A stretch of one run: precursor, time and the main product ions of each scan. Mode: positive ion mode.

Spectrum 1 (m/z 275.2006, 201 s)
Peak m/z      Relative %
55.055        24
67.055        24
69.070        24
79.055        23
81.070        51
91.055        44
93.070        37
95.086        33
105.070       79
107.086       35
109.101       19
119.086       80
121.101       24
131.085       22
133.101       100
145.101       34
147.117       75
149.096       20
159.117       24
161.133       18
163.112       19
275.200       92

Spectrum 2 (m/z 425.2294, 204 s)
Peak m/z      Relative %
178.097       4
206.128       57
220.108       100
221.111       6
377.171       4
407.218       30
408.221       4

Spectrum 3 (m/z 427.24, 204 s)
Peak m/z      Relative %
114.092       4
152.082       5
206.129       16
207.132       10
220.108       20
221.111       15
276.170       100
277.174       8
408.222       7

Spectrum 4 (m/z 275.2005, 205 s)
Peak m/z      Relative %
55.055        20
67.055        29
69.071        26
79.055        23
81.070        47
91.055        43
93.070        36
95.086        38
105.070       77
107.086       33
119.086       80
121.101       22
131.086       28
133.101       82
145.101       26
147.117       83
159.117       27
161.132       20
173.132       18
192.113       19
218.092       19
275.200       100

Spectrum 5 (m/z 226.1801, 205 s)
Peak m/z      Relative %
55.055        21
57.071        23
67.055        28
69.070        31
71.086        13
79.055        13
81.070        66
83.086        73
93.070        25
95.086        49
97.065        15
97.102        43
100.076       16
107.086       34
114.092       17
121.101       39
124.112       17
163.148       52
173.133       15
180.175       100
181.158       13
226.180       31

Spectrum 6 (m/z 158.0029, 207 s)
Peak m/z      Relative %
55.935        25
74.938        4
78.997        20
88.969        4
90.948        5
97.008        30
106.992       99
107.950       4
115.964       11
117.959       6
125.002       100
128.951       29
135.945       13
146.961       8
153.956       4

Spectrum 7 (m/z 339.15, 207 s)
Peak m/z      Relative %
305.115       27
306.119       9
320.139       100
321.142       43

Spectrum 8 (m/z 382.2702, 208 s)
Peak m/z      Relative %
64.094        4
85.065        18
139.112       5
142.097       7
226.155       100
227.158       7
364.258       4
382.269       32

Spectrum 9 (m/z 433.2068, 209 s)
Peak m/z      Relative %
55.055        6
83.050        10
111.044       24
127.075       7
155.070       100
156.073       5
173.081       19
217.107       9

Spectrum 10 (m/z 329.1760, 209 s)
Peak m/z      Relative %
67.055        1
126.103       6
248.117       1
262.123       2
263.128       2
273.113       4
274.122       2
297.126       1
312.149       15
313.150       2
314.151       2
329.176       100

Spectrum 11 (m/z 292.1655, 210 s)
Peak m/z      Relative %
67.055        3
69.034        63
81.070        6
83.086        6
84.081        11
93.070        3
95.086        4
109.101       3
110.060       16
119.085       3
121.101       4
135.080       3
145.101       3
147.080       3
206.129       3
206.153       4
249.159       13
274.155       58
274.183       3
292.165       100

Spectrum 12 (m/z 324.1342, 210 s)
Peak m/z      Relative %
67.055        3
258.087       11
279.113       5
307.108       35
307.143       2
308.110       3
324.133       100

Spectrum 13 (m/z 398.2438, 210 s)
Peak m/z      Relative %
314.186       7
352.238       14
363.205       3
370.249       19
371.252       2
380.233       50
381.237       6
398.243       100

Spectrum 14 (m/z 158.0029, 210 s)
Peak m/z      Relative %
55.935        22
74.938        4
78.997        19
90.948        5
97.008        29
106.992       100
107.951       4
115.964       11
117.960       6
125.003       91
128.951       27
135.945       14
146.961       8

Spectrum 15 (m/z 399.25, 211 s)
Peak m/z      Relative %
67.055        5
71.086        5
286.190       6
314.186       15
352.238       30
353.241       12
363.203       5
370.248       39
371.252       16
380.233       100
381.236       43
399.246       91

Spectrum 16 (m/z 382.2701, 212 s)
Peak m/z      Relative %
85.065        17
142.097       7
180.149       12
208.144       57
226.155       100
227.158       6
382.269       25

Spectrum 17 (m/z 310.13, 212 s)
Peak m/z      Relative %
98.097        5
192.113       17
204.149       8
232.144       100
233.147       7
310.131       81

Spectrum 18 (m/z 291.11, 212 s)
Peak m/z      Relative %
222.123       10
227.057       7
229.073       7
242.044       4
244.060       4
246.076       5
257.068       100
258.071       28
260.054       8
275.078       13

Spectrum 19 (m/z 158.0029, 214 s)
Peak m/z      Relative %
55.935        23
74.938        5
78.997        20
88.969        4
90.948        5
97.008        32
106.992       99
107.951       4
115.964       13
117.960       7
125.003       100
128.951       28
135.945       14
146.961       7
153.956       4

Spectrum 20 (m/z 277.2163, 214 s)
Peak m/z      Relative %
55.055        26
67.055        58
69.070        32
71.086        24
79.055        54
81.070        64
83.086        29
91.055        26
93.070        100
95.086        49
105.070       25
107.086       68
109.101       35
111.081       25
119.086       27
121.101       50
133.101       32
135.117       41
147.117       32
149.132       36
161.132       21
277.216       64

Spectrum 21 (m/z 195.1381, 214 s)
Peak m/z      Relative %
61.011        26
67.055        53
69.070        18
79.055        24
81.034        23
81.070        100
90.948        32
91.055        31
93.070        61
95.086        43
105.917       18
107.086       41
118.925       47
133.101       42
135.117       58
136.935       26
149.132       23
159.117       25
166.995       42
177.127       21
185.006       33
195.137       24

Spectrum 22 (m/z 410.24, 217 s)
Peak m/z      Relative %
109.076       6
204.113       100
205.116       21
206.128       30
207.132       6

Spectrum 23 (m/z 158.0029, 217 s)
Peak m/z      Relative %
55.935        21
74.938        4
78.998        19
90.948        4
97.008        27
106.992       100
115.964       11
117.960       6
125.003       89
128.951       27
135.945       12
146.961       6

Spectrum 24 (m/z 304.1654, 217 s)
Peak m/z      Relative %
109.076       4
152.070       4
168.102       6
182.081       11
199.123       4
234.123       15
244.144       100
245.147       7
258.124       12
272.139       30
273.145       6
274.155       10
276.170       6
304.165       58

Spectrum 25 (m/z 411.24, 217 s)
Peak m/z      Relative %
109.076       8
204.113       99
205.116       100
206.130       27
207.132       30

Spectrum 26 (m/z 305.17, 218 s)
Peak m/z      Relative %
109.076       5
152.070       4
154.086       5
168.102       8
182.081       13
199.123       5
234.124       15
244.144       100
245.148       27
258.123       15
259.126       4
272.139       31
273.143       12
274.154       12
276.171       7
305.169       19

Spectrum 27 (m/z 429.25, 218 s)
Peak m/z      Relative %
109.076       6
126.103       4
204.113       97
205.117       100
206.131       34
207.132       31
345.203       13
411.250       27

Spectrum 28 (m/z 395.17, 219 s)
Peak m/z      Relative %
98.097        100
182.154       16
311.117       53
376.259       5

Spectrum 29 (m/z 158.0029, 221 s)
Peak m/z      Relative %
55.935        23
74.938        5
78.997        20
90.948        6
97.008        29
106.992       100
107.951       4
115.964       14
117.960       7
125.003       99
128.951       29
135.945       14
146.961       7
153.956       4

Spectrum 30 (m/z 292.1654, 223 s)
Peak m/z      Relative %
67.055        9
69.034        64
69.070        8
79.055        7
81.070        18
83.086        10
84.081        15
91.055        6
93.070        10
95.086        8
97.102        7
105.070       8
107.086       12
110.060       16
119.086       9
121.101       7
135.080       10
145.101       7
149.096       6
249.159       14
274.155       50
292.166       100

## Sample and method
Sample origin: Euphorbiaceae
Acquired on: Q-Exactive Plus
Preparation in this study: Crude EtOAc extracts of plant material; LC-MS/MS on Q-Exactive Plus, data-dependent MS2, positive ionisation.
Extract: ethyl acetate
Method: Q-Exactive Plus, ddMS2, positive mode
Setting: New Caledonia
Material: plant crude extract
Data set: New Caledonian Euphorbiaceae part2
Repository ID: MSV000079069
